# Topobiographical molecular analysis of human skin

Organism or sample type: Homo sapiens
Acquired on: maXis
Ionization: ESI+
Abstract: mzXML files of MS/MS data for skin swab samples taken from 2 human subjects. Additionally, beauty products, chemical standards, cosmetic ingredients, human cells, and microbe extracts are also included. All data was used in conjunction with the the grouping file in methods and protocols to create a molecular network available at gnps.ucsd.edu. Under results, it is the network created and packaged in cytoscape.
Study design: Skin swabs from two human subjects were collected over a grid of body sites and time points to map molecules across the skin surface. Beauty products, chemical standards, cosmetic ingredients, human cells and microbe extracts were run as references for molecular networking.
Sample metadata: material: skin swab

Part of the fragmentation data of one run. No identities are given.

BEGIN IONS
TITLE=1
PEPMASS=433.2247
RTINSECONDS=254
97.1010 11
125.0938 10
126.0978 6
153.0863 7
167.1022 6
171.0982 8
189.1076 12
227.1269 50
228.1298 27
229.1382 7
235.1236 6
245.1356 100
246.1411 12
251.0542 6
260.1349 7
260.2407 6
261.1042 6
277.0996 8
277.1347 6
279.1476 7
301.1609 6
309.0857 6
341.1677 6
379.1028 7
397.2216 40
399.2241 10
415.2304 67
416.2329 22
END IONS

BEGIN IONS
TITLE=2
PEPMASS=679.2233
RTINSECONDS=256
103.0159 4
105.0705 4
115.0734 4
123.0821 6
127.0776 4
131.0841 4
149.0582 4
150.0611 4
151.0759 5
276.1606 5
325.7214 4
337.1008 60
337.1567 8
338.1057 12
339.1129 5
352.2198 5
365.1348 100
366.1382 25
367.1397 8
401.1224 4
403.2476 6
432.0669 4
462.0860 4
474.2382 4
514.7894 5
521.8051 5
530.0667 4
583.1341 4
END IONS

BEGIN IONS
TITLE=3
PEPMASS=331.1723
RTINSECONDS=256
105.0319 21
106.0377 5
128.0634 5
135.1215 4
149.0229 5
149.0574 100
150.0602 12
151.0662 7
166.0733 4
168.0957 5
174.1002 6
177.0857 9
191.1373 4
195.0132 4
206.9255 4
215.0195 4
236.0880 4
258.1475 5
259.2027 5
262.0754 5
263.0870 5
270.0953 5
279.2086 6
295.0885 5
295.1893 5
301.0955 5
325.0902 5
329.1307 4
END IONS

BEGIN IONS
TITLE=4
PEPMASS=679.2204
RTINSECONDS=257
116.0587 4
129.0675 5
131.0846 6
133.0656 4
147.0842 4
155.0841 4
175.0748 4
193.1233 5
219.1438 4
227.1413 4
273.1441 4
337.1038 44
337.1878 4
338.1042 8
343.1132 4
365.1333 100
366.1354 29
367.1464 4
383.2086 5
421.4910 4
427.7550 5
438.7668 4
471.1793 4
474.2771 4
522.9547 5
643.3939 5
669.0975 4
677.3860 8
END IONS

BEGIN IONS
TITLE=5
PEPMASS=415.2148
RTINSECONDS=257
125.0955 15
134.0973 7
139.0726 7
155.0878 7
171.0976 43
172.1033 11
181.0865 7
189.1068 30
207.0685 8
209.1535 8
217.0782 7
218.0874 7
223.0941 10
227.1262 100
228.1258 20
236.1002 7
245.1296 11
261.1091 12
266.1691 7
268.1318 7
295.1535 10
337.1184 9
353.0276 7
381.2383 7
397.2236 37
398.2180 13
399.1988 8
413.2418 8
END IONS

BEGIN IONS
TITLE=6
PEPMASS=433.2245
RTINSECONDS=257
125.0929 8
171.0995 9
189.1094 7
227.1258 100
228.1280 9
245.1355 56
246.1383 10
397.2198 30
398.2228 7
399.2010 3
415.2307 93
416.2347 21
418.2494 3
END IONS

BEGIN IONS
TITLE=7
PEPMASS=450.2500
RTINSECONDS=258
97.0981 5
107.0845 4
125.0951 3
171.0971 9
189.1158 4
227.1255 58
228.1279 9
233.1098 3
245.0643 3
245.1360 53
246.1414 5
293.1667 4
397.2188 23
398.2198 6
399.2173 4
415.2306 100
416.2342 22
417.2353 5
418.2441 3
433.2417 4
450.2558 6
END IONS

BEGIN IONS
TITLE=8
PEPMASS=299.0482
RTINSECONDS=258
94.9609 17
105.0308 18
109.1024 15
122.0718 25
163.0743 13
163.1094 13
165.0372 13
177.0900 100
178.0922 18
197.0089 13
201.0872 13
205.1618 15
209.0057 19
218.1971 14
223.0248 25
225.0368 27
248.9897 23
250.0630 14
257.2484 55
267.0016 24
268.9933 14
273.8560 13
275.2587 14
279.0524 21
281.0485 81
282.0460 36
283.0434 21
297.0586 29
END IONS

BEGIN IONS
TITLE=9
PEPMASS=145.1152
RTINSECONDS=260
97.1040 9
99.0790 11
101.0998 9
103.0743 73
105.0804 9
108.0852 9
109.1003 49
110.1042 18
111.0758 10
114.9498 9
115.0745 57
117.0896 100
118.0887 18
119.0848 8
120.0201 10
127.1095 16
130.0759 10
136.9953 13
143.1051 11
END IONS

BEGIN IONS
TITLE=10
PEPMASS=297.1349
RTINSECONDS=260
105.0353 10
107.0479 100
108.0509 11
133.0627 6
141.0860 3
163.0801 4
177.0912 18
214.0759 3
219.0526 3
248.9953 3
253.1473 4
257.2467 7
277.2090 4
281.0495 4
END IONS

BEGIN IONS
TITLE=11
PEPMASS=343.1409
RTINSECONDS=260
104.9439 4
105.0321 43
105.0640 3
106.0335 6
123.0160 3
124.9708 3
163.0737 100
164.0798 14
165.0850 5
183.0650 3
216.0352 4
255.1059 4
267.1139 3
291.1951 3
293.2079 6
299.0704 3
311.2245 8
320.0981 3
325.1978 4
END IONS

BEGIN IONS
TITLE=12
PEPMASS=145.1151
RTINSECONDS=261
97.1009 11
99.0751 8
103.0739 100
104.0781 9
109.0998 21
111.0801 9
115.0751 26
116.0781 7
117.0633 7
117.0893 58
118.0938 18
125.0887 9
127.1103 9
129.0170 9
135.1008 9
142.9982 8
END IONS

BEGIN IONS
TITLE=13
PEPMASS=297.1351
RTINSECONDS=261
93.0699 4
105.0310 12
107.0477 100
107.0810 4
108.0516 16
129.0486 5
133.0633 16
134.0698 9
151.0345 7
163.1476 5
177.0888 25
178.0841 5
179.1070 4
194.1646 5
197.0100 5
203.0289 6
203.0771 5
207.0744 4
212.0863 5
227.0458 5
251.0955 5
254.0181 5
256.1105 5
257.2438 9
258.2433 8
263.1613 5
275.2543 5
295.2237 5
END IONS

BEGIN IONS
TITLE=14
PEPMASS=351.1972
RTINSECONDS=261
91.0498 44
103.0523 56
113.0584 56
119.0854 44
121.0645 53
123.0425 100
139.0742 51
149.0594 47
151.1323 58
155.0731 58
156.9953 49
167.0330 47
173.0212 49
177.0917 51
183.0262 47
195.0935 58
209.1509 49
239.1221 51
245.1080 63
247.0823 53
267.1173 49
268.1711 53
281.1356 53
296.2339 53
306.0492 53
315.0955 49
327.1513 47
333.2459 51
END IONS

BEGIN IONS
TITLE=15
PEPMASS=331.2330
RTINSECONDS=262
97.1040 4
105.0318 19
106.0355 5
117.0718 4
121.0991 4
139.1096 8
149.0584 100
149.1311 4
150.0615 6
151.0246 4
155.1078 7
157.1213 9
195.1367 5
202.0808 4
203.1251 9
227.0584 4
232.0789 4
245.0915 4
251.2056 4
258.1954 4
261.1151 5
265.2228 7
276.2201 4
277.2136 7
293.2071 13
295.2231 21
296.2264 7
329.1702 4
END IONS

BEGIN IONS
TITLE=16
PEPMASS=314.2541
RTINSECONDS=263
105.0315 25
105.0701 8
115.0073 9
126.1068 8
131.0482 7
131.0777 9
132.9967 9
137.0953 7
141.0670 7
149.0575 100
150.0636 8
161.0995 8
164.1139 8
170.1927 8
177.0873 32
178.0950 9
189.0458 8
237.0756 7
238.1360 8
239.1034 8
243.0577 9
243.2189 8
261.1395 8
270.0788 10
278.2384 9
289.0658 9
295.2113 9
303.1757 8
END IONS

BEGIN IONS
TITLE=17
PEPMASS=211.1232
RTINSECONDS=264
95.0461 9
99.0394 8
105.0313 100
106.0351 16
107.0850 13
109.0609 16
109.1003 11
111.0443 13
113.0604 9
119.0809 12
123.0418 20
125.0552 12
131.0436 8
135.1144 11
147.1180 10
149.0565 72
149.1321 10
150.0617 11
151.1092 19
158.0556 8
165.1319 13
175.0458 8
177.0858 11
193.0965 8
193.1209 32
195.0988 33
196.1016 11
209.1133 8
END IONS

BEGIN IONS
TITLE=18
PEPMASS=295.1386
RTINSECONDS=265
105.0346 42
106.0342 42
109.0608 38
131.0914 38
139.1115 48
151.0685 47
157.0863 45
175.0589 42
190.1106 43
200.0988 43
207.1742 40
209.1103 52
217.1586 40
221.1187 42
229.0810 38
230.0781 47
237.1031 43
247.0882 38
257.2371 60
261.1523 40
274.0895 45
275.2578 72
277.1360 38
277.1790 62
277.2177 45
279.1486 40
293.1721 62
293.2050 100
END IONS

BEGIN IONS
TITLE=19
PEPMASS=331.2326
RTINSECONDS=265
95.0830 5
104.9193 4
105.0325 36
106.0367 8
109.0629 5
113.0930 6
139.1106 7
149.0579 100
150.0614 19
157.1213 9
169.0843 5
171.0982 7
177.0865 11
178.0940 7
183.0663 5
185.1165 7
187.0963 5
225.0426 7
241.1120 6
277.1776 7
277.2128 13
278.2202 8
293.2060 7
295.1873 7
295.2241 14
296.2259 7
299.0637 5
311.2258 7
END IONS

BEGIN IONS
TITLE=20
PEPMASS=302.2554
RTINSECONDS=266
105.0322 6
106.0630 7
109.0982 8
116.9642 4
123.0666 4
124.0190 4
153.0838 4
161.0591 4
183.1684 6
184.1795 11
200.2094 7
223.2003 5
231.2113 5
236.2365 25
239.0849 4
239.1587 5
248.2292 6
249.2219 8
254.2425 8
261.1041 6
264.2278 12
265.2370 5
266.2461 100
267.0487 7
267.2491 28
268.2441 7
284.2545 19
285.2726 7
END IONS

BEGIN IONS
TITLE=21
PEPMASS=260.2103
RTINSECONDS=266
81.9625 11
88.0751 8
96.9512 9
104.9967 9
105.0304 8
106.0383 8
106.0847 100
107.0882 11
143.1093 6
147.0321 8
147.0707 8
161.9940 9
164.0884 9
183.1031 13
199.1662 42
201.1576 9
201.1802 9
213.1837 9
217.0805 14
224.1344 9
242.1101 14
242.2087 14
244.1220 7
257.1453 7
258.1186 11
END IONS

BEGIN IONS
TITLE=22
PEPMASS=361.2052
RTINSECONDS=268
105.0323 45
106.0351 5
143.1060 15
145.0978 3
163.0730 100
164.0762 18
165.0941 3
201.1120 4
239.1218 4
271.1501 5
272.1536 5
292.1619 3
327.2119 4
END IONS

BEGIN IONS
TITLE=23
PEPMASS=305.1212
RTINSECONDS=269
109.0214 93
113.0580 100
123.0437 84
125.1308 49
143.0908 60
155.1101 49
158.1156 53
173.1361 65
181.0571 60
183.1014 98
201.1125 56
205.1190 56
210.1495 53
210.9919 49
212.0966 49
220.9930 49
222.0938 49
227.1383 49
229.2135 49
232.0788 51
245.1513 53
261.0737 51
271.1483 60
274.1027 51
275.1076 58
288.1725 67
290.1740 51
303.1644 79
END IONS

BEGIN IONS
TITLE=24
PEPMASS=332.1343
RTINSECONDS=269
91.0478 5
105.0317 21
106.0319 3
108.0893 3
131.0869 4
141.0788 4
145.1027 4
148.1359 3
149.0589 100
150.0294 3
150.0592 11
151.0685 3
161.0541 4
165.0882 3
193.0772 4
199.1662 4
206.0569 3
215.0339 3
221.1112 4
233.0521 3
235.0748 4
236.0788 3
245.0860 3
251.1015 3
284.1837 4
294.2079 5
295.2011 3
313.2838 3
END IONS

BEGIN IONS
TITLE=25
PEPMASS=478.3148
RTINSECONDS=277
145.0956 11
147.1094 10
159.1273 16
167.1074 10
169.1543 12
185.1111 12
195.0993 13
197.0173 12
201.1070 11
207.1057 10
220.1162 10
245.1351 11
250.2440 10
285.1298 10
298.2724 30
316.2827 100
317.2825 25
318.2849 13
340.2871 12
361.2333 14
365.1319 17
381.7166 11
459.1674 10
459.3506 11
460.3296 12
460.5445 10
461.3214 11
462.3254 11
END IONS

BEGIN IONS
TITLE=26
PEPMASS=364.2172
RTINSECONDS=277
101.0580 17
105.0308 40
129.0898 100
130.0935 19
133.0977 18
140.1194 18
147.1142 19
151.0931 19
165.0813 18
187.1481 19
201.1077 40
209.9307 18
211.2058 20
212.9807 19
223.0787 19
229.1925 22
233.1554 24
243.0975 44
251.0440 37
265.1175 32
270.1966 18
280.1462 18
295.1125 21
312.2081 22
323.1467 19
329.1921 33
343.1465 21
347.2059 28
END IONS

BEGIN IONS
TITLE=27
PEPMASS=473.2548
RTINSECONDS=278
101.0589 13
109.0979 5
111.0429 31
129.0538 8
165.0892 3
183.0993 10
201.1105 62
202.1144 12
227.1266 4
255.1572 13
256.1584 4
273.1680 16
383.2012 3
401.2156 100
402.2188 21
403.2155 5
453.2447 3
455.2630 3
END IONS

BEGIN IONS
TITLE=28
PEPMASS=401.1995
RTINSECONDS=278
101.0580 15
111.0430 24
129.0536 15
159.0320 3
163.0739 5
165.0892 4
183.1001 19
184.1008 4
201.1097 100
202.1140 3
219.1182 3
237.1463 4
255.1591 17
269.0345 3
273.1669 19
309.0440 3
399.2317 5
END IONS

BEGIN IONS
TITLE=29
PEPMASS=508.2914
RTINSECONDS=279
101.0583 9
111.0426 17
129.0529 4
201.1107 12
265.1179 9
273.1681 100
274.1715 10
401.2157 78
402.2188 13
473.2733 92
474.2760 16
475.2766 3
491.2833 9
END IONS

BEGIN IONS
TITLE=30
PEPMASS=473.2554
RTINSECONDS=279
95.0821 3
101.0587 10
109.0975 3
111.0422 28
129.0523 10
183.0987 11
201.1109 49
202.1149 8
237.1453 3
255.1566 15
256.1614 5
261.1035 3
273.1680 19
329.1553 3
401.2153 100
402.2180 24
END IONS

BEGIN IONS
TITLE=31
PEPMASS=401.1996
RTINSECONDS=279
101.0553 11
102.0576 7
111.0427 28
113.0457 6
123.0402 6
129.0524 8
135.0799 6
141.0246 6
163.0769 6
165.0942 8
183.0980 15
195.1159 8
201.1114 100
202.1143 9
203.1182 7
208.0997 6
210.1179 6
219.1291 7
255.1575 13
261.1139 7
265.1179 15
273.1639 31
277.2123 6
304.1945 6
312.3275 8
323.2360 6
399.2399 10
399.3114 8
END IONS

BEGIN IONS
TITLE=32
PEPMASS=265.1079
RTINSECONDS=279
101.0578 17
105.0314 17
109.1004 28
111.0431 26
125.0486 17
129.0187 48
130.0601 18
141.0176 24
142.0535 17
147.0322 23
159.0320 32
165.0428 21
183.1007 20
185.0097 51
199.2196 19
201.1062 18
201.9424 17
202.0669 51
203.0214 52
213.0827 17
223.0924 17
229.0873 81
230.0873 17
231.0942 19
234.0974 19
242.0392 17
247.1284 26
257.0657 100
END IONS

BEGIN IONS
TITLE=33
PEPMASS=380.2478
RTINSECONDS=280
111.0422 29
123.0469 7
127.1180 7
129.0507 20
130.0601 7
135.0868 8
143.1147 8
145.1182 16
155.0672 11
163.1311 40
164.1357 7
173.0799 9
183.1027 11
201.1096 100
202.1142 15
203.1122 9
215.1361 14
217.1054 20
218.1111 13
245.1362 51
246.1366 17
255.1578 26
273.1667 9
291.1750 12
338.1049 12
345.2228 42
346.2273 10
363.2344 20
END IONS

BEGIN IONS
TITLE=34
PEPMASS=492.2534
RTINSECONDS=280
101.0585 12
105.0346 7
111.0424 15
179.0032 10
183.1068 7
197.1010 7
201.1100 43
257.1353 10
258.1380 10
262.1173 7
273.1674 100
274.1725 15
275.1697 12
291.0668 7
295.0544 7
306.1464 7
321.1199 7
334.1028 8
401.2142 52
402.2168 23
403.2137 7
403.6870 7
458.6777 7
473.2713 56
474.2755 25
475.2910 10
478.3168 7
489.2827 8
END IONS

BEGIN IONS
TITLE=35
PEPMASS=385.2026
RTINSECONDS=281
105.0328 41
115.0500 13
125.1064 13
132.1155 13
149.0604 67
150.0611 14
173.1183 16
175.0301 15
179.1080 17
197.0089 14
198.0875 15
201.1086 16
209.0689 16
211.1374 15
216.1930 16
221.1142 14
265.1937 14
274.0403 14
289.0981 23
293.1927 15
297.1035 15
312.1800 15
323.1431 20
324.2197 14
364.0197 13
367.2483 13
383.1064 19
383.2045 100
END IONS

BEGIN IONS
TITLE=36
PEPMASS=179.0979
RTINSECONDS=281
90.0490 9
91.0526 7
104.0557 10
105.0152 11
105.0318 30
105.0670 7
106.0377 7
115.0546 8
117.0543 9
118.0721 9
119.0810 8
120.0549 12
123.0420 100
124.0470 16
129.0202 7
137.0558 9
146.0719 8
147.0370 8
161.0941 81
162.0977 18
177.0878 25
END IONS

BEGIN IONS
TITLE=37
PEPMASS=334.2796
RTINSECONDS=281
82.1030 7
95.0850 6
105.0310 20
137.1002 7
149.0574 100
150.0634 15
151.0642 6
161.0971 6
189.0869 6
199.0924 9
200.0539 6
217.0533 6
219.1320 6
235.2426 8
253.1587 6
254.9884 6
271.0895 6
277.2090 6
279.1900 15
280.2610 8
295.2320 6
298.2706 29
301.0437 6
310.0747 6
316.2829 57
317.2855 8
318.2924 8
332.1964 7
END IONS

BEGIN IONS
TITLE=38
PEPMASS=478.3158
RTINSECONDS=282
98.9722 20
105.0693 26
160.9936 22
175.1091 19
197.1512 21
207.1086 28
217.0545 20
233.1038 20
243.0300 20
243.8054 19
267.1594 34
271.0837 21
272.1347 22
280.0164 20
303.1309 21
316.2836 100
317.2900 40
320.1195 25
347.1910 20
349.1646 21
405.1582 19
413.1674 26
425.2505 20
431.1746 48
435.1429 20
442.2580 40
461.2771 21
461.3254 22
END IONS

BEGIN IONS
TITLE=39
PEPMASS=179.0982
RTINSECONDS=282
89.0350 7
91.0517 7
103.0539 7
105.0323 39
105.0673 29
115.0561 10
117.0691 13
118.0738 24
119.0821 7
123.0423 100
124.0454 17
129.0169 7
131.0801 6
147.0330 7
150.0805 6
157.0201 8
160.9835 8
161.0940 68
162.0928 7
163.1305 17
164.0783 9
177.0907 13
END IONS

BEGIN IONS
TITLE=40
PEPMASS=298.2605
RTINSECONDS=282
105.0313 20
107.0747 11
120.0810 7
137.1326 9
145.1131 10
158.0707 8
163.0764 19
163.1475 14
164.0783 8
177.0885 22
177.9194 8
211.0815 9
212.0677 11
220.1338 8
221.1585 9
237.0849 9
240.2330 10
257.2451 26
262.2621 9
263.2579 9
268.0928 9
268.2692 9
278.2559 8
279.2285 13
280.2607 100
281.2154 8
281.2653 18
285.0592 9
END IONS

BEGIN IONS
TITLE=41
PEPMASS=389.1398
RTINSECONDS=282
91.0536 41
105.0339 78
106.0354 52
114.9988 43
149.0229 41
149.0600 78
164.0783 39
165.1317 37
195.1001 83
210.1150 37
211.0671 37
217.0809 61
219.0937 46
228.0831 41
231.0926 37
237.0788 41
251.0455 37
267.1171 54
293.1518 43
295.1636 39
311.2216 37
317.2304 41
342.0828 50
345.2044 41
352.2884 41
373.1843 100
387.1754 63
387.2482 44
END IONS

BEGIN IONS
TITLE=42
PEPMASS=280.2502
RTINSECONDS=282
93.0545 43
99.0414 38
107.0697 78
115.0713 41
119.0819 38
120.9235 47
123.0670 38
123.1174 52
125.0597 55
125.8703 45
133.0610 38
135.1145 41
146.0959 38
147.0442 40
149.0223 100
191.1043 52
193.0828 40
201.0195 38
225.0964 41
234.0974 38
238.1483 40
239.1281 40
243.2066 72
247.0633 40
251.2578 45
262.2473 74
263.2451 62
272.0855 45
END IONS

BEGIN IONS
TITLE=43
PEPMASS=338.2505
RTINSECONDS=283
105.0329 47
123.0446 28
131.0869 27
133.1023 35
141.0907 31
143.0861 31
145.0452 25
145.1147 25
154.0818 33
177.0889 100
179.0882 41
180.0420 28
197.1149 28
199.0961 72
200.1017 31
210.1957 35
215.0194 28
222.1590 31
224.9563 29
226.2164 27
266.2599 29
270.1541 29
271.0894 28
301.1817 27
315.0423 27
321.1290 45
323.2145 29
336.2224 64
END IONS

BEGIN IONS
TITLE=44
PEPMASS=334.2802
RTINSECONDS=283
105.0308 26
107.0398 7
123.0468 6
123.0799 6
132.0835 7
141.1261 6
149.0587 100
150.0614 10
151.1101 12
167.0688 6
172.0653 6
173.0656 6
179.1031 7
193.1601 8
211.0815 7
227.0604 6
233.2282 6
237.0175 6
246.0674 6
249.1803 6
261.1942 7
277.1791 7
279.2300 6
292.9306 6
297.0726 6
298.2719 6
316.2809 6
332.3137 13
END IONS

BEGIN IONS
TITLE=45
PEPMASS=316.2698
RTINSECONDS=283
105.0071 6
105.0324 28
106.0338 5
107.0415 5
111.1157 5
123.0624 6
143.1029 5
149.0581 100
150.0613 12
154.1288 5
163.1102 6
177.0896 32
197.1875 5
204.9997 5
221.1085 5
226.1897 5
237.0851 7
243.2037 5
250.2486 13
262.2430 8
263.2394 9
274.0536 6
278.2459 8
280.2642 68
281.0722 7
281.2630 15
293.0942 5
298.2701 7
END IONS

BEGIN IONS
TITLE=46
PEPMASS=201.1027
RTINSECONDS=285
101.0605 27
105.0308 21
105.0681 11
109.0962 14
111.0429 100
112.0452 15
115.0372 10
119.0832 9
120.9935 12
129.0237 12
129.0527 79
131.0572 10
131.0801 10
137.0954 34
139.0040 12
141.0175 9
147.0312 13
147.0638 12
155.1124 10
156.1320 11
157.0162 12
160.9880 18
165.0858 11
166.0963 10
179.0484 14
179.9967 11
185.0098 12
199.0822 14
END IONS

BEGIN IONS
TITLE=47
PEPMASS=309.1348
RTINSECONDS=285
91.0517 37
107.0477 53
128.0625 39
130.0419 53
131.0455 30
133.0626 51
137.0572 65
144.0533 27
147.0418 45
147.0784 44
152.0591 33
155.0607 31
157.0668 30
157.0949 35
161.0575 50
162.0648 100
163.0695 38
165.0668 34
171.0746 27
178.0731 42
185.0916 47
190.0761 35
207.0781 30
235.0735 69
249.1247 36
255.0983 70
267.0999 35
291.1928 31
END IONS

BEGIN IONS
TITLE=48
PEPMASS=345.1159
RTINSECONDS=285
105.0316 47
106.0359 8
129.0530 5
163.0735 100
164.0755 15
177.0887 28
178.0921 11
201.1087 5
217.0816 5
240.2301 6
254.2481 6
261.1813 4
291.1928 4
END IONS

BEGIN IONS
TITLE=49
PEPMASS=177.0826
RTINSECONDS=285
91.0516 4
105.0321 100
106.0347 8
106.0752 3
117.9360 3
118.0656 3
123.0427 15
124.0438 7
125.0485 4
134.1042 3
138.0490 4
END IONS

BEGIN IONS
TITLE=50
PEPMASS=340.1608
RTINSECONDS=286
105.0324 20
123.0428 6
163.0749 7
177.0892 100
178.0926 11
195.1008 6
201.1100 8
338.1041 3
END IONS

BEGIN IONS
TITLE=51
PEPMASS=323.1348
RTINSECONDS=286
105.0320 26
106.0341 3
123.0439 5
177.0894 100
178.0927 19
201.1108 14
285.2825 3
321.1036 3
END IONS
